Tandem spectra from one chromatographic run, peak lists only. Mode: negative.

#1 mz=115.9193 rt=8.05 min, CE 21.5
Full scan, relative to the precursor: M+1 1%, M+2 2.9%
mz_array = [99.9243, 115.9193]
intensity_array = [1050, 10000]

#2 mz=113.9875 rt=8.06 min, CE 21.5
mz_array = [68.9942, 69.9976, 97.9298, 98.9158, 113.9878]
intensity_array = [10000, 8861, 2134, 318, 1884]

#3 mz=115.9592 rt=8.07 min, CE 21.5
mz_array = [99.9243, 115.9573]
intensity_array = [10000, 629]

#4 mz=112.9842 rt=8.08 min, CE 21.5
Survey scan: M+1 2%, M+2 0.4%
mz_array = [68.9942, 112.9842]
intensity_array = [10000, 880]

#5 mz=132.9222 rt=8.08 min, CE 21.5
mz_array = [100.9322, 115.9193, 116.9194, 132.9221]
intensity_array = [664, 10000, 432, 2125]

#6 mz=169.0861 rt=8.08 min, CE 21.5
mz_array = [55.6694, 70.2165, 97.2675, 125.0958, 169.0863]
intensity_array = [775, 7188, 1035, 10000, 3550]

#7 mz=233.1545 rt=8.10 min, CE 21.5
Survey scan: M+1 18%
mz_array = [70.8625, 70.8666, 78.7973, 131.1470, 135.0685, 194.7434, 233.1543]
intensity_array = [822, 347, 147, 173, 205, 221, 10000]

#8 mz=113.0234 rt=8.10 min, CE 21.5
mz_array = [68.9942]
intensity_array = [10000]

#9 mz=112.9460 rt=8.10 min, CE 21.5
mz_array = [68.9942]
intensity_array = [10000]

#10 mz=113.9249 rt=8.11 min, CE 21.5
mz_array = [68.9942, 69.9976, 97.9298, 113.9248]
intensity_array = [3103, 3132, 1211, 10000]

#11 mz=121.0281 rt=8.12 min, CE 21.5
mz_array = [57.0347, 70.0118, 70.0161, 121.0282]
intensity_array = [290, 1140, 2063, 10000]

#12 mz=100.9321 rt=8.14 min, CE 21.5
mz_array = [99.9243, 100.9246, 100.9321, 100.9621, 100.9680]
intensity_array = [3174, 3381, 10000, 58, 54]

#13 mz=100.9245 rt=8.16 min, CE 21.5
mz_array = [83.9294, 100.9246]
intensity_array = [150, 10000]

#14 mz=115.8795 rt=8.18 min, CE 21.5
mz_array = [99.9243, 115.8786]
intensity_array = [10000, 481]

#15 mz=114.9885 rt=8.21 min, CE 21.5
mz_array = [68.9943, 97.9297, 99.9243]
intensity_array = [900, 847, 10000]

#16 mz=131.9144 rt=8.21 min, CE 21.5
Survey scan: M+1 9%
mz_array = [99.9243, 100.9321, 115.9193]
intensity_array = [1043, 622, 10000]

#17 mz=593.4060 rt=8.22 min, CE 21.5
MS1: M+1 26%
mz_array = [140.0920, 196.9128, 236.7969, 324.9058, 434.6886, 514.1349]
intensity_array = [7905, 7852, 8145, 9116, 7925, 10000]

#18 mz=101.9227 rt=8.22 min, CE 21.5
mz_array = [99.9243, 101.9226]
intensity_array = [10000, 4875]

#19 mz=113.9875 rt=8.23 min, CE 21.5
mz_array = [68.9942, 69.9976, 70.9551, 90.0929, 97.9298, 104.0309, 113.9876]
intensity_array = [10000, 7914, 1679, 302, 4421, 335, 1965]

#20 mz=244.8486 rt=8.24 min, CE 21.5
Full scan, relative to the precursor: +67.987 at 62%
mz_array = [99.9243, 180.9884, 190.1030, 200.8584, 202.2468, 214.1995]
intensity_array = [2712, 2744, 1006, 10000, 854, 1062]

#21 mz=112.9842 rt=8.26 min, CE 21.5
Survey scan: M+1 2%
mz_array = [68.9942, 112.9842]
intensity_array = [10000, 955]

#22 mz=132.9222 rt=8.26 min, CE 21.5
mz_array = [100.9322, 115.9193, 116.9197, 132.9222]
intensity_array = [841, 10000, 496, 2126]

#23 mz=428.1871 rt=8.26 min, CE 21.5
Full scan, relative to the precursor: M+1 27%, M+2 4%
mz_array = [99.9243, 100.9321, 115.9194, 144.9223, 383.1894]
intensity_array = [6353, 1646, 3210, 4236, 10000]

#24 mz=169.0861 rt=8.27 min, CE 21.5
mz_array = [71.0488, 82.0000, 106.9520, 125.0958, 132.9095, 134.0945, 144.0509, 169.0860]
intensity_array = [574, 642, 640, 10000, 536, 551, 560, 2830]

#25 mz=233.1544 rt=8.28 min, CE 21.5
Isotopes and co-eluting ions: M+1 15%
mz_array = [69.0039, 69.0082, 225.8684, 233.1543]
intensity_array = [1854, 2312, 195, 10000]

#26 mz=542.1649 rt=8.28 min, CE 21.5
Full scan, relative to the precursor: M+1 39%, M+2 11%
mz_array = [73.9703, 99.9244, 158.9745, 199.8503, 200.8584, 383.1894]
intensity_array = [969, 10000, 1065, 7417, 6836, 4346]

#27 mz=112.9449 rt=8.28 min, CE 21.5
mz_array = [68.9942]
intensity_array = [10000]

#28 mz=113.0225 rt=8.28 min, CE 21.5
mz_array = [68.9942]
intensity_array = [10000]

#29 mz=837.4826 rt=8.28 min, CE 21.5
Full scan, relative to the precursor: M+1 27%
mz_array = [68.9370, 93.0562, 448.7946, 822.2922, 837.4820]
intensity_array = [343, 618, 450, 437, 10000]

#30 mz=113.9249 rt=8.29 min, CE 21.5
mz_array = [68.9943, 69.9976, 91.1265, 97.9298, 113.9249]
intensity_array = [3137, 2705, 109, 969, 10000]

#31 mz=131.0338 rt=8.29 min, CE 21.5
mz_array = [62.8946, 85.0642, 87.0435, 98.9379, 99.9243, 103.0945, 113.9249, 114.9322, 131.0338]
intensity_array = [345, 398, 1292, 541, 4685, 359, 10000, 387, 890]

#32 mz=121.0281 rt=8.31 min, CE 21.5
mz_array = [71.1289, 71.1325, 91.9712, 104.2738, 121.0281]
intensity_array = [740, 895, 396, 379, 10000]

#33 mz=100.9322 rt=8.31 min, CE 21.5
mz_array = [99.9243, 100.9246, 100.9321, 100.9617]
intensity_array = [3081, 2722, 10000, 67]

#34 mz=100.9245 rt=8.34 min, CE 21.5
mz_array = [99.9243, 100.8963, 100.9028, 100.9246, 100.9321, 100.9645]
intensity_array = [3408, 67, 99, 3550, 10000, 79]

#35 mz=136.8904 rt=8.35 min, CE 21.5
mz_array = [52.0103, 70.9523, 75.9047, 93.0331, 93.0445, 136.8905]
intensity_array = [151, 629, 191, 709, 184, 10000]

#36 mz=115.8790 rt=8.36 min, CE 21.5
mz_array = [99.9243, 115.8777]
intensity_array = [10000, 549]

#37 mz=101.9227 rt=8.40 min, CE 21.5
mz_array = [99.9243, 101.9226]
intensity_array = [10000, 5449]

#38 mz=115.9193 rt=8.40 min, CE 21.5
mz_array = [99.9243, 115.9193]
intensity_array = [1108, 10000]

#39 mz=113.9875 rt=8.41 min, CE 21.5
mz_array = [68.9942, 69.9976, 97.9296, 113.9876]
intensity_array = [10000, 8912, 2424, 1813]

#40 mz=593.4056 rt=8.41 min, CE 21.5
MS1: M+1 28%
mz_array = [53.1322, 64.5917, 70.4460, 70.4501, 92.4657, 111.2893, 112.7814, 229.1219, 230.2185, 237.3280, 450.6078]
intensity_array = [1587, 2156, 10000, 2573, 1718, 1757, 1515, 1740, 1561, 1796, 1996]

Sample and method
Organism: Solanum lycopersicum
Instrument: Thermo Q Exactive Plus Orbitrap
Run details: extract: isopropanol/chloroform/methanol lipid extraction; method: C30 reversed phase, negative mode; strain: Moneymaker; treatment: control (no waterlogging); material: roots; chromatography: Reversed phase; Thermo Accucore C30 (150 x 2.1mm,2.6um)
Project: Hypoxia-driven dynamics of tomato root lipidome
